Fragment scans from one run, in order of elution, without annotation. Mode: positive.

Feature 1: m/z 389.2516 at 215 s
- top: 389.2505
- low: 118.0831, 169.0833, 191.1107, 193.0859, 195.1075, 229.0822, 233.1090, 239.0746, 253.1526, 266.1209, 279.0958, 317.2350, 351.1216, 356.0422, 370.1394, 387.1766, 387.2360

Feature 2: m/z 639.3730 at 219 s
- top: 468.2506, 593.3380, 639.3689
- high: 270.1353, 301.1536, 344.1715, 594.3342
- mid: 149.0597, 184.0699, 219.0676, 283.1424, 323.1830, 343.1686, 345.1708, 365.1368, 394.2095, 469.2531, 512.2719

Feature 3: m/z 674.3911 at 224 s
- top: 674.3915
- high: 549.3057
- mid: 257.1279, 423.2137, 424.2240, 550.3111, 672.3705
- low: 166.0864, 197.1061, 211.1231, 258.1319, 291.1714, 337.1016, 343.1653, 350.1874, 364.2036, 365.1338, 425.2253

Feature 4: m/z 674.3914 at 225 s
- top: 674.3920
- mid: 257.1269, 423.2126, 424.2220, 549.3080, 550.3093
- low: 211.1224, 258.1306, 291.1706, 343.1642, 350.1877, 351.1887, 364.2018, 365.1340, 422.2033, 425.2259, 551.3145, 672.3748

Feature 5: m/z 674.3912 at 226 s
- top: 674.3917
- mid: 424.2245, 549.3089
- low: 211.1212, 257.1294, 291.1717, 292.1836, 325.1569, 337.1006, 343.1634, 350.1853, 364.2008, 365.1316, 423.2153, 425.2282, 426.2295, 550.3109, 672.3710

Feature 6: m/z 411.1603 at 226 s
- top: 411.1575
- high: 149.0936, 409.2493
- mid: 129.0576, 131.0816, 149.0587, 149.1296, 207.0979, 223.1262, 236.1170, 254.1308, 257.0433, 351.1428, 359.1978, 391.2259, 393.2489, 409.2020, 409.2828

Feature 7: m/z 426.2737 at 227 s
- top: 301.1905, 426.2760
- mid: 126.0914, 183.0926, 199.1222, 218.1211, 241.1681, 257.1344, 300.1816, 302.1952
- low: 180.9925, 184.0934, 186.1139, 244.1203, 255.2131, 303.1697, 331.1902, 393.2202

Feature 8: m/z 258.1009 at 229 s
- top: 105.0322, 164.0735, 258.1011
- high: 77.9659, 106.0336, 163.0758, 198.0186, 239.0901
- mid: 137.0950, 159.0686, 165.0730, 195.1396, 197.0084, 197.1334, 209.0659, 211.1333, 229.0900, 233.0595

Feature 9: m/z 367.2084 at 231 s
- top: 365.1367, 367.2082
- mid: 208.9784, 221.1122, 243.0960, 279.1597, 365.1929
- low: 126.0961, 129.0688, 132.0952, 201.1249, 208.1561, 223.1245, 253.1088, 267.1571, 277.1294, 314.1736, 364.1424

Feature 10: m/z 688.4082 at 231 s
- top: 688.4108
- high: 349.1957, 438.2325, 563.3238, 564.3256
- mid: 152.0820, 195.1037, 223.1221, 287.1808, 315.1858, 333.1970, 349.1637, 415.2042, 436.2257, 449.1337, 505.3101, 544.2554, 686.3602

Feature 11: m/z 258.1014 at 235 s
- top: 163.0748, 258.1026
- high: 105.0324, 164.0788, 197.0121
- mid: 106.0365, 117.0903, 160.9857, 165.0795, 178.9996, 197.0847, 215.0203, 238.0937, 241.1436
- low: 162.0988, 177.0684, 186.0809, 191.0539

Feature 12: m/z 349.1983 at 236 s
- top: 349.1984
- low: 105.0394, 124.0760, 135.0764, 162.0613, 169.0537, 185.0957, 197.0829, 221.1245, 251.1273, 258.0999, 295.2224, 307.1521, 318.0865, 319.1100, 333.2089, 347.1472, 347.1909

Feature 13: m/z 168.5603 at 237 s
- top: 105.0323
- high: 157.0505, 166.0559
- mid: 81.0683, 106.0360, 109.1003, 112.9876, 115.0053, 147.0334, 148.9854, 149.9581, 151.0331, 160.9881
- low: 149.0066, 166.9986

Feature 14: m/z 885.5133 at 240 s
- top: 885.5127
- mid: 343.1637, 510.2570, 635.3441, 636.3450, 760.4277, 761.4280, 883.4971
- low: 152.1145, 283.1488, 344.1707, 345.1666, 377.2159, 387.2000, 468.2513, 501.2759, 511.2579, 876.2802

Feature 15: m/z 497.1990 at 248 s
- top: 259.0940
- high: 261.1081
- mid: 260.0965, 497.2037
- low: 262.1093

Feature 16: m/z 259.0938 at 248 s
- top: 259.0937
- low: 127.1126

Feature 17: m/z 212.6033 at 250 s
- top: 105.0322, 149.0577
- mid: 85.0263, 95.0460, 99.0474, 107.0819, 117.9577, 137.0949, 142.0588, 150.0620, 151.0730, 153.0905, 165.1616, 191.0340, 193.1254, 201.9310, 211.0975
- low: 81.0672

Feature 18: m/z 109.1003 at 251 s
- top: 109.0995
- mid: 81.0709, 96.0078, 107.0480, 107.0810
- low: 79.0523

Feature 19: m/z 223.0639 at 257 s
- top: 223.0675
- high: 209.0120
- mid: 93.0689, 99.0815, 120.0763, 150.1103, 152.0435, 153.0964, 161.9641, 172.0309, 172.0866, 175.0621, 178.0780, 178.1250, 178.9552, 202.0696, 202.1000, 206.1699

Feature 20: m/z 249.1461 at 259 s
- top: 249.1456
- mid: 105.0444, 106.0386, 115.1067, 120.0235, 135.0788, 144.0857, 146.0970, 155.0573, 162.9761, 163.1274, 181.1189, 183.0236, 197.0117, 203.0762, 215.0215, 217.1179, 246.7254

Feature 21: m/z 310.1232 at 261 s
- top: 166.9559
- high: 100.0202, 116.0146, 118.0309, 184.9677, 223.0194, 310.1221
- mid: 111.0786, 167.9599, 197.9977, 254.0620, 279.0781, 293.2121, 308.1834
- low: 93.0712, 99.0411, 149.0647, 224.0193

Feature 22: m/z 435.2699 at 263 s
- top: 435.2705
- high: 433.2578
- mid: 433.2174, 433.3498
- low: 108.0179, 110.1028, 125.0923, 164.0770, 166.1015, 173.1144, 207.0948, 233.0786, 249.1640, 252.0817, 252.1669, 289.2193, 356.2063, 417.4344

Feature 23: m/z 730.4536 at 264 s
- top: 730.4545
- mid: 313.1922, 480.2834, 605.3709, 606.3729
- low: 164.1006, 215.0265, 267.1904, 314.1903, 343.1682, 347.2371, 417.2559, 478.2627, 479.2813, 481.2887, 482.2904, 607.3861, 728.4327

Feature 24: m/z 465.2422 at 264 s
- top: 465.2467
- high: 463.2654
- mid: 107.0842, 133.0620, 171.1181, 204.0724, 251.1210, 259.2538, 279.0917, 370.1335, 411.3039, 447.1830, 447.3398, 448.2816, 458.1901, 463.1433, 463.3054, 463.3718

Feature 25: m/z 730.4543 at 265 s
- top: 730.4536
- mid: 313.1897, 480.2849, 605.3706, 606.3733
- low: 177.0500, 267.1844, 297.1535, 343.1628, 406.2422, 422.2060, 438.2797, 478.2664, 479.2757, 481.2862, 605.2841, 607.3750, 728.4355

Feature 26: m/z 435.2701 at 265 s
- top: 435.2707
- high: 433.2564
- mid: 99.0788, 193.1232, 229.1461, 379.2608, 415.2556
- low: 102.0644, 149.0597, 159.0772, 255.2110, 295.0789, 309.1548, 326.1573, 332.2613, 377.1448, 393.7177, 397.2806

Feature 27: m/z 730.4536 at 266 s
- top: 730.4538
- high: 605.3677
- mid: 313.1930, 343.1640, 479.2751, 480.2864, 481.2874, 606.3758, 728.4416
- low: 197.1101, 237.1145, 314.1926, 315.2094, 348.2336, 420.2451, 478.2714, 482.2883, 607.3644

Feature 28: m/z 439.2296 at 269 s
- top: 439.2317
- high: 267.2039, 437.2961
- mid: 161.0961, 163.0760, 177.1288, 204.1749, 206.0735, 209.0764, 213.0990, 261.1090, 276.1979, 285.0622, 339.2322, 391.2578, 392.1243, 437.1566, 437.2302

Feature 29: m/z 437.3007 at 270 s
- top: 435.2711
- high: 437.2979
- mid: 83.0476, 105.0342, 125.0936, 163.0747, 181.0887, 192.0371, 213.1024, 227.1285, 250.1509, 267.1192, 267.2057, 276.1973, 339.2253, 400.2366, 435.1819
- low: 141.0189

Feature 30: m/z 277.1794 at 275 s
- top: 277.1769
- mid: 93.0667, 105.0678, 117.0687, 121.0282, 121.0975, 136.9349, 139.0508, 145.0384, 151.1142, 225.1035, 226.1939, 245.0635, 259.1740, 271.0417, 275.1310, 275.2106, 275.2955

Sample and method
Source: Homo sapiens
MS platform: maXis
Run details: material: feces
Data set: Danone fermentation study
